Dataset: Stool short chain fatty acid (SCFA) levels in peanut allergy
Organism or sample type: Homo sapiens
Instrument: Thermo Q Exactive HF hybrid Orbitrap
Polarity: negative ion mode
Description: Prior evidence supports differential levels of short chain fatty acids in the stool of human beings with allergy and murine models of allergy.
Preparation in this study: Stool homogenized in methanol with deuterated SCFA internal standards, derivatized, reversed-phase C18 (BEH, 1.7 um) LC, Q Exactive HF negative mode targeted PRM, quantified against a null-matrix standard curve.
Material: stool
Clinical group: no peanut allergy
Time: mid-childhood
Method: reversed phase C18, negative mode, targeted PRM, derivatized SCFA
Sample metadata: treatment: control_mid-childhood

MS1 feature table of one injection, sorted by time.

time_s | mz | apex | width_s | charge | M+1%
241 | 382.8836 | 3.2e4 | 1 | - | -
244 | 173.9256 | 4.3e5 | 3 | - | -
244 | 184.9155 | 4.0e5 | 4 | - | -
244 | 261.8513 | 2.8e5 | 3 | - | -
244 | 216.8536 | 1.6e5 | 2 | - | -
244 | 246.8866 | 1.2e5 | 4 | - | -
244 | 290.8542 | 1.2e5 | 4 | - | -
244 | 329.8389 | 1.1e5 | 3 | 1 | 17
244 | 257.8569 | 1.0e5 | 4 | - | -
244 | 375.8440 | 1.0e5 | 5 | - | -
244 | 256.8466 | 6.7e4 | 3 | - | -
244 | 324.8591 | 6.5e4 | 13 | - | -
244 | 264.8596 | 6.4e4 | 3 | - | -
244 | 358.8419 | 5.4e4 | 4 | - | -
244 | 332.8472 | 5.2e4 | 3 | - | -
244 | 314.8744 | 4.7e4 | 3 | - | -
244 | 165.8937 | 4.6e4 | 4 | - | -
244 | 311.8339 | 4.4e4 | 3 | - | -
244 | 185.9156 | 4.3e4 | 4 | - | -
244 | 406.8472 | 4.3e4 | 4 | - | -
244 | 262.8514 | 3.9e4 | 3 | - | -
244 | 378.7791 | 3.8e4 | 3 | - | -
244 | 217.8538 | 3.2e4 | 3 | - | -
244 | 307.8752 | 3.2e4 | 4 | - | -
244 | 219.9500 | 3.2e4 | 3 | - | -
244 | 325.8444 | 3.1e4 | 3 | - | -
244 | 259.8561 | 3.1e4 | 3 | - | -
244 | 207.9309 | 2.2e6 | 29 | 1 | 4
244 | 192.9284 | 1.2e6 | 10 | 1 | 3
244 | 260.9166 | 5.1e5 | 14 | - | -
244 | 352.8541 | 3.4e5 | 26 | - | -
244 | 299.9195 | 2.1e5 | 10 | - | -
244 | 328.9041 | 2.0e5 | 15 | 1 | 7
244 | 203.9365 | 1.9e5 | 8 | - | -
244 | 309.8568 | 1.8e5 | 6 | - | -
244 | 163.8967 | 1.5e5 | 4 | - | -
244 | 236.9295 | 1.5e5 | 68 | - | -
244 | 205.9356 | 1.4e5 | 12 | - | -
244 | 252.9037 | 1.3e5 | 5 | - | -
244 | 189.9207 | 9.4e4 | 5 | - | -
